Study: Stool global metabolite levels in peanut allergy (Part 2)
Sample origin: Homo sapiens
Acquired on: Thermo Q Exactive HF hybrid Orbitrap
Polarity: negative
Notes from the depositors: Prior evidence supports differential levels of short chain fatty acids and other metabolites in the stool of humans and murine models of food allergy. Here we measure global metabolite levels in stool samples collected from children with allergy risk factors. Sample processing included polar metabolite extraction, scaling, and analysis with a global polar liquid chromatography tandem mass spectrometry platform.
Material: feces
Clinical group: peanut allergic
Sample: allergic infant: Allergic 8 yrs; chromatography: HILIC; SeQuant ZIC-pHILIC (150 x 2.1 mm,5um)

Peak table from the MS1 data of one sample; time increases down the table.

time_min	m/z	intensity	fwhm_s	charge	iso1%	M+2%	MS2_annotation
3.56	371.243	4.2e5	9	-	-	-
3.56	369.228	4.1e5	13	-	-	-
3.56	421.259	4.1e5	13	-	-	-
3.56	244.139	4.0e5	22	-	-	-
3.56	407.280	4.0e5	11	-	-	-
3.56	217.115	4.0e5	9	-	-	-
3.56	367.212	3.8e5	11	-	-	-
3.56	199.115	3.8e5	11	-	-	-
3.56	261.161	3.8e5	11	-	-	-
3.56	513.343	3.7e5	11	1	50	-
3.56	213.113	3.7e5	11	-	-	-
3.56	175.105	3.6e5	11	-	-	-
3.56	411.239	3.6e5	13	-	-	-
3.56	211.115	3.5e5	13	-	-	-
3.56	263.157	3.5e5	24	-	-	-
3.56	201.112	3.4e5	13	-	-	-
3.56	214.120	3.3e5	8	-	-	-
3.56	539.359	3.3e5	31	-	-	-
3.56	155.095	3.2e5	8	-	-	-
3.56	204.107	3.2e5	13	-	-	-
3.56	341.197	3.2e5	13	-	-	-
3.56	609.330	3.2e5	11	-	-	-
3.56	413.254	3.2e5	11	-	-	-
3.56	501.322	3.1e5	11	-	-	-
3.56	281.176	3.1e5	9	-	-	-
3.56	325.202	3.0e5	13	-	-	-
3.56	177.102	3.0e5	8	-	-	-
3.56	487.306	2.9e5	11	-	-	-
3.56	176.094	2.9e5	6	-	-	-
3.56	537.343	2.9e5	31	-	-	-
3.56	271.155	2.9e5	13	-	-	-
3.56	491.301	2.9e5	29	-	-	-
3.56	191.100	2.8e5	9	-	-	-
3.56	195.086	2.8e5	15	-	-	-
3.56	285.171	2.8e5	13	-	-	-
3.56	258.155	2.8e5	28	-	-	-
3.56	198.108	2.8e5	11	-	-	-
3.56	208.129	2.8e5	15	-	-	-
3.56	189.102	2.8e5	13	-	-	-
3.59	112.985	2.5e8	13	1	2	-
3.59	68.995	7.2e6	11	-	-	-
3.59	174.985	5.7e6	13	-	-	-
3.59	169.770	2.5e6	11	3	27	-
3.59	206.082	9.0e5	11	-	-	-
3.59	511.327	7.5e5	11	1	25	-
3.59	161.099	6.0e5	11	-	-	-
3.59	323.117	5.4e5	18	-	-	-
3.59	271.191	3.8e5	13	-	-	-
3.62	323.161	1.6e6	17	-	-	-
3.62	169.098	8.0e5	13	3	38	-
3.65	146.024	7.2e5	15	-	-	-
3.65	160.427	3.7e5	15	-	-	-
3.68	113.007	1.0e6	8	-	-	-
3.68	238.121	9.5e5	12	2	15	-
3.72	112.963	1.3e6	10	-	-	-
3.72	132.074	3.6e5	8	-	-	-
3.74	144.045	1.2e6	12	1	6	-
3.76	132.045	3.6e6	13	1	3	-
3.76	172.097	2.1e6	29	-	-	-
3.76	112.963	1.1e6	7	-	-	-
3.76	134.006	3.7e5	16	-	-	-
3.78	131.070	1.3e7	30	-	-	-
3.78	165.055	5.8e6	24	1	5	-
3.78	187.061	5.4e5	24	-	-	-
3.85	121.028	5.2e6	14	1	3	-
3.85	227.035	4.9e5	15	1	14	-
3.87	150.001	2.8e6	12	1	4	2
3.89	101.078	6.8e5	8	-	-	-
3.92	162.055	2.5e6	15	1	5	-
3.92	101.042	5.9e5	11	-	-	-
3.94	147.011	3.0e5	12	-	-	-
3.96	101.078	7.2e5	7	-	-	-
4.01	100.985	3.1e5	31	-	-	-
4.05	101.041	8.4e5	9	-	-	-
4.05	84.008	3.1e5	35	-	-	-
4.07	115.039	6.0e6	27	-	-	-
4.07	154.087	8.6e5	26	1	6	-
4.14	458.003	6.7e5	34	-	-	-
4.14	149.027	3.1e5	5	-	-	-
4.16	101.078	1.2e6	8	-	-	-
4.18	398.008	4.0e5	28	-	-	-
4.18	243.160	3.1e5	42	-	-	-
4.22	91.054	6.5e6	37	-	-	-
4.22	101.041	1.3e6	14	1	5	-
4.22	460.000	6.4e5	34	-	-	-
4.22	329.103	5.3e5	23	1	16	-
4.24	135.044	9.8e6	37	1	5	-
4.24	395.007	4.6e6	31	1	10	103	C12H19Cl3O8 [M-H]-
4.24	399.001	1.0e6	29	1	14	3
4.24	190.054	6.9e5	44	-	-	-
4.33	102.063	5.8e6	44	-	-	-
4.33	101.078	1.2e6	20	1	6	-
4.37	215.092	7.6e5	47	-	-	-
4.37	154.087	5.0e5	10	-	-	-
4.37	154.984	4.1e5	24	-	-	-
4.39	101.060	9.7e7	45	-	-	-
4.46	101.078	8.1e5	13	-	-	-
4.50	160.040	7.5e6	19	1	6	-
4.50	121.029	6.0e5	33	-	-	-
4.50	198.077	5.1e5	20	-	-	-
4.50	285.171	3.0e5	61	1	18	-
4.52	158.082	3.5e5	42	-	-	-
4.56	149.027	3.3e6	29	1	2	-
4.58	189.040	2.8e5	22	-	-	-
4.60	101.042	6.8e5	7	-	-	-
4.62	116.934	3.3e5	12	-	-	-
4.62	300.351	3.0e5	9	-	-	-
4.64	123.901	3.4e5	15	-	-	-
4.66	114.935	1.2e6	11	-	-	-
4.71	117.055	6.6e6	29	1	3	-
4.71	101.041	4.2e5	12	-	-	-
4.77	213.077	9.4e6	41	1	8	-	C10H13O5-
4.77	151.076	1.2e6	31	-	-	-
4.77	173.045	3.7e5	31	-	-	-
4.79	229.144	1.6e6	49	-	-	-
4.79	198.077	4.1e5	23	-	-	-
4.84	101.023	3.9e5	22	-	-	-
4.92	216.033	3.0e6	17	1	4	2
4.92	87.058	4.5e5	8	-	-	-
4.92	269.067	3.8e5	25	1	12	-
4.92	100.985	2.8e5	18	-	-	-
4.94	87.029	6.6e5	7	-	-	-
4.94	245.103	3.2e5	46	1	15	-
4.96	119.016	5.2e6	29	1	2	1
4.96	87.059	6.0e5	5	-	-	-
4.99	125.035	1.9e7	19	1	3	-
5.03	87.059	1.2e6	9	-	-	-
5.05	238.120	4.6e5	27	2	27	-
5.08	87.030	1.4e6	8	-	-	-
5.10	126.038	2.8e5	6	-	-	-
5.12	87.059	1.4e6	6	-	-	-
5.12	87.030	1.2e6	9	1	7	-
5.12	197.045	4.3e5	24	1	10	-
5.14	87.029	1.5e6	14	1	6	-
5.23	87.059	1.7e6	6	1	5	-
5.27	87.044	1.2e8	30	1	5	-
5.27	165.055	1.3e6	27	1	6	-
5.27	147.066	3.4e5	29	1	6	-
5.29	138.055	3.1e5	34	-	-	-
5.34	169.770	2.8e5	15	-	-	-
5.41	184.061	2.5e6	35	-	-	-
5.45	87.059	1.0e6	5	-	-	-
5.45	87.030	8.9e5	10	-	-	-
5.49	122.024	3.9e6	24	1	2	-
5.55	238.072	8.8e5	22	1	7	-
5.58	169.771	4.5e5	23	-	-	-
5.60	173.045	5.9e5	23	-	-	-
5.62	204.066	4.4e5	18	-	-	-
5.72	166.017	3.2e6	19	1	2	2
5.72	179.035	8.5e5	17	1	4	-
5.74	274.093	5.2e5	28	1	10	-
5.78	110.998	3.8e5	9	-	-	-
5.80	195.052	5.6e5	22	-	-	-
5.85	111.019	3.6e7	17	1	4	-
5.85	236.056	4.7e5	19	1	9	-
5.85	222.077	3.8e5	26	-	-	-
5.90	110.998	4.2e5	8	-	-	-
5.90	144.045	4.2e5	19	-	-	-
5.90	111.040	4.2e5	11	-	-	-
5.95	114.068	7.1e5	36	-	-	-
5.97	239.129	2.5e6	25	2	18	-
5.97	103.039	9.3e5	18	-	-	-
5.97	479.265	7.8e5	25	-	-	-
5.97	187.097	5.0e5	26	1	7	-
5.99	214.018	1.4e6	14	1	5	-
6.01	160.427	3.1e5	57	3	26	-
6.03	184.061	2.3e6	22	-	-	-
6.03	186.077	1.9e6	25	1	4	-
6.06	152.035	3.9e6	25	-	-	-
6.06	87.008	1.2e6	18	-	-	-
6.06	199.061	6.9e5	23	1	6	-
6.08	131.070	3.1e6	25	-	-	-
6.18	158.082	6.2e5	23	1	5	-
6.18	73.040	3.0e5	7	-	-	-
6.20	175.024	3.0e5	19	-	-	-
6.22	227.129	6.1e5	27	-	-	-
6.22	73.017	5.0e5	9	-	-	-
6.22	200.056	4.6e5	19	1	8	-
6.22	185.068	3.6e5	12	-	-	-
6.24	113.060	5.4e5	26	-	-	-
6.33	218.103	5.4e6	23	1	5	-
6.33	73.040	2.9e5	10	1	10	-
6.36	73.028	4.6e7	19	1	4	-
6.36	221.066	3.1e5	21	-	-	-
6.38	174.056	4.2e5	15	-	-	-
6.40	243.081	2.9e5	21	-	-	-
6.42	157.086	5.0e5	21	-	-	-
6.45	283.119	8.4e5	18	1	10	-
6.47	229.098	7.2e5	29	1	10	-
6.47	198.077	5.0e5	21	1	7	-
6.47	228.033	3.9e5	15	1	10	-
6.49	73.040	4.0e5	8	-	-	-
6.51	135.031	5.7e5	11	-	-	-
6.54	329.103	2.0e6	10	1	12	1
6.54	164.047	1.5e6	12	2	11	-
6.54	82.953	1.2e6	13	-	-	-
6.56	84.950	3.4e5	10	-	-	-
6.61	181.050	8.2e6	19	1	7	-
6.61	251.079	4.4e5	17	1	8	-
6.64	173.045	3.2e5	20	-	-	-
